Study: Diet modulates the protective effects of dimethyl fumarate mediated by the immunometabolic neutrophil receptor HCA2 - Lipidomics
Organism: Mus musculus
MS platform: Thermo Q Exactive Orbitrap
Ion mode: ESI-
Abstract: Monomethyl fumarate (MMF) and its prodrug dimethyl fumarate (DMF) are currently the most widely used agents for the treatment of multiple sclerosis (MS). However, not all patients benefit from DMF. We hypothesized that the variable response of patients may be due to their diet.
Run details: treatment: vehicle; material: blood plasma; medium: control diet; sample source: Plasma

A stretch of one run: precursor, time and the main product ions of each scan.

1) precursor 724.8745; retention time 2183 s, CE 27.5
91.9763	100
112.9871	59
627.4279	32
108.1154	24

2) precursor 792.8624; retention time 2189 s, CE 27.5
91.9746	100
112.9872	46
248.9617	35
489.8661	26
352.2717	25
699.4478	25
349.3890	24

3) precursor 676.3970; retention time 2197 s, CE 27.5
91.9774	100
587.4062	98
618.3914	57
91.9719	44
399.3269	41
115.8573	29
70.9996	28
51.0781	28

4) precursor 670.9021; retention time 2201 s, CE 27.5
91.9749	100
112.9867	28
59.6538	19
141.5925	19
86.5738	18
103.3567	18
68.4950	17
124.5123	17
111.2766	17
70.4933	15

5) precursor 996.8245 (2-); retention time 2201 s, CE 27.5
248.9611	100
316.9482	99
384.9360	43
452.9232	28
520.9117	16
180.9740	14
1227.8046	12
976.8997	11
382.7003	10
1258.0901	10

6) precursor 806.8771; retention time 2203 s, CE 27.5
112.9870	100
248.9610	85
91.9742	78
679.2568	36
91.9415	31
693.9849	31
614.7789	30
258.9381	29

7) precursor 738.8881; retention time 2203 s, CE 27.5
91.9759	100
248.9602	27
112.9876	24
550.2153	21
499.8033	20
121.0974	20
140.0105	19

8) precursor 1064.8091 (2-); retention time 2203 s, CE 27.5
316.9470	100
248.9603	95
384.9357	65
452.9223	45
520.9104	28
588.8997	15
180.9742	13
1615.8867	12
950.0213	12
1049.2869	11

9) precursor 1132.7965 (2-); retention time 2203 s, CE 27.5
248.9607	100
384.9354	96
316.9483	91
452.9249	61
520.9128	51
588.8995	34
724.8687	16
928.8407	15
311.2856	13
180.9736	11

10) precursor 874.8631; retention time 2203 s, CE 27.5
91.9730	100
248.9608	99
112.9872	83
91.9792	39
180.9750	34
710.3639	30
344.8553	29
534.1992	29
554.3610	27
569.1587	25

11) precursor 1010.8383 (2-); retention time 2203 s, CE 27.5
248.9609	100
316.9483	100
384.9353	50
330.9641	29
262.9761	26
398.9549	25
180.9735	24
963.0098	22
1606.7596	20
428.6273	19

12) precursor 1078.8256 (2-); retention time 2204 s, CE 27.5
316.9481	100
248.9597	94
384.9375	73
452.9228	33
398.9550	31
330.9643	30
466.9383	27
262.9771	24
733.9041	23
818.7729	22

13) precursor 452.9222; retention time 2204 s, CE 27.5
112.9872	100
91.9744	63
180.9748	19
70.0825	9

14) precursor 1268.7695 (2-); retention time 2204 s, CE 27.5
452.9239	100
316.9481	93
248.9613	83
384.9360	79
520.9091	70
588.9011	54
656.8852	39
2015.0966	34
612.9467	32
1430.1346	31

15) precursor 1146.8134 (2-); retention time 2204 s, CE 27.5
316.9484	100
248.9608	77
452.9252	51
384.9351	47
520.9130	29
398.9485	24
180.9743	24
918.3596	24
466.9354	23
330.9624	22

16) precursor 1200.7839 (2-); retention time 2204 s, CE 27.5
316.9474	100
248.9604	75
384.9354	59
452.9259	56
520.9085	37
588.8971	24
656.8857	21
792.8481	17
1819.3289	16
724.8748	15

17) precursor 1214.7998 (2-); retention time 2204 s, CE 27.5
316.9487	100
248.9601	95
384.9361	84
452.9241	58
398.9497	51
1760.8428	43
520.9115	42
1139.3643	40
180.9739	32
532.4030	29

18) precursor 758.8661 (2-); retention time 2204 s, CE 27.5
1091.8877	100
277.2219	91
645.4185	88
125.7302	78
111.6852	73
124.4192	69
112.1025	68
106.7576	68

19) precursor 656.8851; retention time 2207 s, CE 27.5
112.9873	100
91.9763	74
248.9616	49
90.0860	25
417.1578	25
207.2431	25
112.0985	23
89.9540	19
70.0529	19
52.0248	19

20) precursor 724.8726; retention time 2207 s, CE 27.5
112.9870	100
91.9725	92
248.9611	72
91.9784	69
430.7738	50
633.5780	49
137.1611	45
88.0637	39
97.0028	37
65.9124	33

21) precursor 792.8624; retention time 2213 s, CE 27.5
91.9770	100
112.9876	94
248.9594	86
489.3315	83
752.6710	82
505.1410	81
146.9741	80
239.0799	77
139.8240	76

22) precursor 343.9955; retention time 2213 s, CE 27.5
300.0058	100
343.9978	56
256.0160	56
91.9757	32
227.9875	21
254.8574	17
101.8637	16
115.0570	16
126.9162	14
67.0027	13
